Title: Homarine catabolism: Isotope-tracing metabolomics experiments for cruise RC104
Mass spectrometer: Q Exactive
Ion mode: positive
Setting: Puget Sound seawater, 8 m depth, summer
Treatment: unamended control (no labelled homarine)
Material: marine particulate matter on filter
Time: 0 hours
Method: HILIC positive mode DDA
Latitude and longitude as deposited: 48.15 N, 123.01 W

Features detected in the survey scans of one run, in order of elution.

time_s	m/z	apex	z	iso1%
561	102.0222	9.2e3	-	-
561	188.0916	8.9e3	-	-
561	213.0932	8.2e3	-	-
561	352.2589	7.9e3	-	-
561	164.0802	7.6e3	-	-
561	275.1750	7.4e3	-	-
561	170.1287	7.0e3	-	-
561	425.0122	6.7e3	-	-
561	164.9812	6.4e3	-	-
562	156.0785	4.0e4	-	-
562	109.0763	3.2e4	-	-
562	332.9235	1.5e4	-	-
562	186.0422	1.5e4	-	-
562	196.0637	1.4e4	-	-
562	166.0499	1.1e4	-	-
562	437.9962	8.6e3	-	-
562	315.3001	7.5e3	-	-
562	244.2632	7.5e3	-	-
564	110.0841	1.8e4	-	-
564	224.0948	1.6e4	-	-
564	171.1854	7.7e3	-	-
564	112.0952	7.0e3	-	-
564	332.1851	6.0e3	-	-
565	288.8616	3.1e4	-	-
565	166.0709	2.8e4	-	-
565	164.0916	1.6e4	-	-
565	138.0661	9.1e3	-	-
565	288.2026	8.4e3	-	-
565	62.9824	8.1e3	-	-
565	137.0708	7.3e3	-	-
565	115.0949	7.1e3	-	-
565	151.0963	6.7e3	-	-
565	286.9358	6.3e3	-	-
565	284.9366	6.3e3	-	-
567	197.0395	4.3e4	-	-
567	156.9905	3.2e4	-	-
567	165.0638	2.8e4	-	-
567	286.8636	1.7e4	-	-
567	226.9857	1.2e4	-	-
567	221.0231	1.1e4	-	-
567	167.9217	1.0e4	-	-
567	314.0006	9.4e3	-	-
567	302.9343	8.0e3	-	-
567	209.0518	7.9e3	-	-
567	345.8882	7.4e3	-	-
567	287.8275	7.4e3	-	-
567	186.1963	7.0e3	-	-
567	128.9535	6.9e3	-	-
567	210.0583	5.9e3	-	-
568	145.0970	1.2e4	-	-
568	237.9870	1.2e4	-	-
568	140.0042	1.0e4	-	-
568	258.9237	9.4e3	-	-
568	156.1382	7.8e3	-	-
568	131.0815	7.3e3	-	-
568	110.0603	6.3e3	-	-
570	196.0967	2.6e4	-	-
570	285.9705	2.0e4	-	-
570	330.9256	1.4e4	-	-
570	117.0663	8.3e3	-	-
570	352.9798	6.0e3	-	-
571	192.1229	3.9e4	-	-
571	239.0211	3.1e4	-	-
571	138.0273	1.2e4	-	-
571	240.1088	9.8e3	-	-
571	143.0550	9.2e3	-	-
571	140.0667	8.4e3	-	-
571	86.0969	8.2e3	-	-
571	120.0656	8.1e3	-	-
571	375.8792	7.5e3	-	-
571	118.1227	7.4e3	-	-
571	282.9386	6.5e3	-	-
571	143.0395	5.9e3	-	-
572	176.1280	2.8e4	-	-
572	125.0445	2.6e4	-	-
572	124.0375	2.5e4	-	-
572	117.0677	2.0e4	-	-
572	283.9726	1.7e4	-	-
572	288.9337	9.8e3	-	-
572	260.9903	9.5e3	-	-
572	173.1284	8.9e3	-	-
572	259.0326	8.2e3	-	-
572	245.1493	7.9e3	-	-
572	260.1966	7.7e3	-	-
572	231.9827	7.3e3	-	-
572	184.1807	7.0e3	-	-
572	328.9773	6.6e3	-	-
572	414.9800	6.4e3	-	-
572	278.2110	6.3e3	-	-
574	284.0986	3.9e4	-	-
574	318.1118	3.1e4	-	-
574	396.3942	1.2e4	-	-
574	179.0538	9.1e3	-	-
574	127.0866	8.3e3	-	-
574	201.0388	8.0e3	-	-
574	170.1286	6.8e3	-	-
575	116.0787	1.6e4	-	-
575	261.0387	1.3e4	-	-
575	241.0186	1.3e4	-	-
575	220.0928	1.1e4	-	-
575	123.0072	1.0e4	-	-
575	258.9925	9.2e3	-	-
575	373.8814	8.9e3	-	-
575	112.0759	8.4e3	-	-
577	183.1603	2.0e4	-	-
577	172.0368	1.3e4	-	-
577	396.9696	1.0e4	-	-
577	138.9734	9.5e3	-	-
577	182.1174	8.9e3	-	-
578	156.1018	3.6e4	-	-
578	146.0922	2.4e4	-	-
578	263.1598	2.0e4	-	-
578	84.0118	1.6e4	-	-
578	123.0489	1.5e4	-	-
578	117.1136	1.2e4	-	-
578	226.1799	1.1e4	-	-
578	164.0801	8.3e3	-	-
578	204.0865	7.4e3	-	-
580	126.0413	2.3e4	-	-
580	153.0900	1.5e4	-	-
580	200.9940	1.4e4	-	-
580	289.1754	1.1e4	-	-
580	229.1989	9.6e3	-	-
581	198.9968	2.2e4	-	-
581	252.1439	1.8e4	-	-
581	184.1331	1.8e4	-	-
581	125.0196	1.5e4	-	-
581	201.1232	7.9e3	-	-
581	187.1262	7.7e3	-	-
581	301.9384	7.3e3	-	-
583	186.1123	1.8e4	-	-
583	133.0984	1.5e4	-	-
583	240.0225	1.4e4	-	-
583	303.9361	1.1e4	-	-
583	214.9742	9.1e3	-	-
583	158.0963	8.3e3	-	-
583	139.9722	7.9e3	-	-
583	142.0479	5.9e3	-	-
584	198.9302	8.6e3	-	-
584	187.1076	7.2e3	-	-
585	239.9567	3.1e4	-	-
585	244.9121	1.6e4	-	-
585	242.9143	1.3e4	-	-
585	338.8343	8.9e3	-	-
585	113.0711	7.7e3	-	-
585	286.9762	7.4e3	-	-
585	199.9976	7.4e3	-	-
585	199.1691	6.4e3	-	-
585	224.1643	6.3e3	-	-
587	123.0317	1.5e4	-	-
587	313.1429	1.3e4	-	-
587	263.9098	1.2e4	-	-
587	135.1015	9.9e3	-	-
587	164.0533	9.6e3	-	-
587	145.0988	8.7e3	-	-
587	96.0448	7.8e3	-	-
587	179.1106	6.4e3	-	-
588	152.0738	3.5e4	-	-
588	157.0970	2.7e4	-	-
588	172.1330	1.8e4	-	-
588	257.9892	1.5e4	-	-
588	203.0431	1.5e4	-	-
588	307.8592	7.9e3	-	-
589	237.9589	2.2e4	-	-
589	150.0266	8.9e3	-	-
589	242.0203	8.0e3	-	-
589	214.9427	7.9e3	-	-
591	233.1494	6.9e3	-	-
592	73.5323	2.9e4	-	-
592	131.9603	1.1e4	-	-
592	212.0738	1.0e4	-	-
592	195.1210	8.4e3	-	-
592	219.1337	8.1e3	-	-
592	214.0643	7.7e3	-	-
592	265.9071	6.6e3	-	-
594	135.0844	3.0e4	-	-
594	335.8762	1.2e4	-	-
594	251.9332	1.1e4	-	-
594	101.0255	8.6e3	-	-
594	188.0915	8.0e3	-	-
595	84.0579	3.1e4	-	-
595	180.1017	2.0e4	-	-
595	333.8789	1.8e4	-	-
595	142.1225	8.9e3	-	-
595	205.0403	7.5e3	-	-
595	142.0035	7.4e3	-	-
596	170.0480	3.0e4	-	-
596	218.1497	2.7e4	-	-
596	127.0502	1.1e4	-	-
596	236.0737	8.3e3	-	-
596	130.1340	7.8e3	-	-
596	315.8794	7.2e3	-	-
596	114.9867	6.9e3	-	-
596	193.1334	5.8e3	-	-
597	245.1857	3.7e4	-	-
597	155.0102	3.6e4	-	-
597	294.8846	1.7e4	-	-
597	265.9292	1.2e4	-	-
597	296.8817	1.2e4	-	-
597	292.8873	1.1e4	-	-
597	259.9865	1.1e4	-	-
597	303.9027	9.9e3	-	-
597	116.9846	9.6e3	-	-
597	157.1698	9.3e3	-	-
599	132.4956	2.7e4	-	-
599	206.0844	1.4e4	-	-
599	132.1214	1.0e4	-	-
599	86.0799	8.9e3	-	-
599	73.0654	6.7e3	-	-
599	101.0349	6.5e3	-	-
600	132.0741	2.4e4	-	-
600	173.1283	1.3e4	-	-
600	203.1389	1.0e4	-	-
600	293.9300	9.9e3	-	-
600	132.0825	9.1e3	-	-
601	190.1436	4.2e4	-	-
601	755.0187	2.9e4	-	-
601	67.0423	2.5e4	-	-
601	151.0422	2.4e4	-	-
601	142.0097	1.2e4	-	-
601	290.9297	9.3e3	-	-
603	184.0566	9.2e3	-	-
603	61.0485	7.6e3	-	-
604	165.0545	2.3e4	-	-
604	80.9484	1.6e4	-	-
604	256.0812	1.5e4	-	-
604	217.0886	1.5e4	-	-
604	261.1440	1.2e4	-	-
606	759.0131	4.0e4	-	-
606	757.0159	3.9e4	-	-
606	135.0157	2.7e4	-	-
606	171.1854	1.1e4	-	-
607	84.0579	2.4e4	-	-
608	91.0547	1.9e4	-	-
608	95.5459	1.5e4	-	-
608	199.0138	1.5e4	-	-
609	135.1299	3.3e4	-	-
609	135.0300	3.1e4	-	-
610	135.0697	2.7e4	-	-
610	183.0844	1.9e4	-	-
611	114.0551	3.6e4	-	-
611	135.0232	2.7e4	-	-
611	178.1225	2.6e4	-	-
611	761.0097	2.3e4	-	-
611	216.0958	1.8e4	-	-
611	213.0944	1.4e4	-	-
613	61.0114	3.0e4	-	-
613	88.0220	2.9e4	-	-
613	185.0334	2.6e4	-	-
613	753.0210	2.0e4	-	-
613	99.0556	2.0e4	-	-
613	101.0711	1.7e4	-	-
614	200.0435	3.5e4	-	-
614	62.0191	3.1e4	-	-
614	93.0451	2.8e4	-	-
614	197.0100	1.8e4	-	-
614	123.6615	1.4e4	-	-
614	93.0218	1.0e4	-	-
615	94.5440	2.3e4	-	-
615	87.0445	1.8e4	-	-
617	135.0717	2.6e4	-	-
617	206.1386	1.6e4	-	-
618	128.6874	2.0e4	-	-
618	66.0345	1.7e4	-	-
618	183.1603	1.5e4	-	-
620	389.0558	3.8e4	-	-
620	604.0642	3.1e4	-	-
620	712.5674	3.0e4	-	-
620	101.0713	2.9e4	-	-
620	166.0531	2.8e4	-	-
620	714.0274	2.0e4	-	-
620	421.5485	1.9e4	-	-
620	134.9650	1.9e4	-	-
620	714.5634	1.3e4	-	-
621	718.0213	4.2e4	-	-
621	115.0593	2.5e4	-	-
621	549.0640	2.3e4	-	-
621	215.0890	2.1e4	-	-
622	720.0184	3.8e4	-	-
622	139.1229	3.1e4	-	-
622	658.0655	3.1e4	-	-
622	84.0577	2.5e4	-	-
622	366.5484	2.1e4	-	-
622	151.1309	1.7e4	-	-
622	237.1462	1.6e4	-	-
622	340.1227	1.3e4	-	-
622	91.0418	1.3e4	-	-
622	230.0465	1.2e4	-	-
623	344.0409	2.7e4	-	-
623	609.0566	2.7e4	-	-
623	147.0915	1.9e4	-	-
623	180.0728	1.6e4	-	-
623	238.9835	1.3e4	-	-
624	716.0246	4.0e4	-	-
624	450.0473	3.3e4	-	-
624	503.0505	3.0e4	-	-
624	443.0574	2.8e4	-	-
624	341.0449	2.6e4	-	-
624	660.0626	2.6e4	-	-
624	185.1283	2.5e4	-	-
624	141.0666	2.1e4	-	-
624	821.0690	1.8e4	-	-
624	551.5600	1.7e4	-	-
624	554.5560	1.6e4	-	-
624	136.0215	1.6e4	-	-
624	195.0067	1.1e4	-	-
624	123.6853	9.6e3	-	-
624	199.0049	8.8e3	-	-
625	172.0066	3.0e4	-	-
625	71.0377	2.9e4	-	-
625	557.0522	2.6e4	-	-
625	722.0152	2.5e4	-	-
625	552.5584	2.2e4	-	-
625	90.0611	2.0e4	-	-
625	105.0904	1.8e4	-	-
625	215.0885	1.7e4	-	-
625	124.0063	1.5e4	-	-
627	209.9804	3.8e4	-	-
627	418.5528	3.3e4	-	-
627	236.9864	2.2e4	-	-
627	610.0548	2.1e4	-	-
627	73.0847	1.6e4	-	-
627	88.0398	1.6e4	-	-
627	125.1073	1.5e4	-	-
627	392.0509	1.5e4	-	-
627	220.9607	1.2e4	-	-
627	397.0441	1.2e4	-	-
627	556.5338	1.1e4	-	-
627	188.0916	8.9e3	-	-
628	339.0480	4.1e4	-	-
628	442.0590	4.0e4	-	-
628	170.0095	3.9e4	-	-
628	395.0471	3.7e4	-	-
628	708.0722	2.6e4	-	-
628	603.0654	2.5e4	-	-
628	158.1174	2.2e4	-	-
628	420.5497	2.2e4	-	-
628	365.5497	2.0e4	-	-
628	222.1157	1.9e4	-	-
628	343.0051	1.6e4	-	-
628	117.0660	1.5e4	-	-
628	817.0747	1.4e4	-	-
628	601.0179	1.4e4	-	-
628	188.1046	1.2e4	-	-
628	148.0966	1.1e4	-	-
628	88.1125	6.4e3	-	-
629	98.0604	3.6e4	-	-
629	185.9804	3.2e4	-	-
629	447.0509	2.8e4	-	-
629	232.0435	2.1e4	-	-
629	878.0672	2.0e4	-	-
629	711.5672	1.4e4	-	-
629	115.0601	1.4e4	-	-
629	242.2224	1.3e4	-	-
629	716.5602	1.2e4	-	-
629	172.1330	1.2e4	-	-
629	157.1698	1.2e4	-	-
629	175.1076	1.2e4	-	-
629	256.1653	6.5e3	-	-
631	153.9838	3.6e4	-	-
631	337.0509	3.0e4	-	-
631	84.0579	2.8e4	-	-
631	310.5497	1.9e4	-	-
631	449.0484	1.2e4	-	-
631	473.5524	1.2e4	-	-
631	739.1005	9.6e3	-	-
631	288.9404	8.7e3	-	-
632	311.5480	2.6e4	-	-
632	417.5541	2.3e4	-	-
632	313.5451	2.1e4	-	-
632	394.0481	1.6e4	-	-
632	247.1650	1.4e4	-	-
632	223.9542	1.2e4	-	-
632	724.0123	8.0e3	-	-
634	195.0129	2.2e4	-	-
634	289.0407	2.0e4	-	-
634	870.0784	2.0e4	-	-
634	230.2476	1.1e4	-	-
634	182.9870	1.1e4	-	-
634	600.0192	1.0e4	-	-
635	173.9914	1.4e4	-	-
635	94.0529	7.3e3	-	-
635	181.1626	6.3e3	-	-
636	151.0422	2.9e4	-	-
636	277.0891	1.0e4	-	-
636	174.0104	8.7e3	-	-
638	97.0288	3.3e4	-	-
638	85.0289	1.9e4	-	-
638	163.0599	1.7e4	-	-
638	106.0528	1.4e4	-	-
638	91.0405	1.2e4	-	-
639	221.9570	3.4e4	-	-
639	93.0550	2.5e4	-	-
639	145.0494	1.3e4	-	-
639	313.0530	1.1e4	-	-
639	554.5552	1.0e4	-	-
640	215.0889	1.9e4	-	-
640	130.0499	1.8e4	-	-
640	188.1279	1.7e4	-	-
640	186.9711	1.5e4	-	-
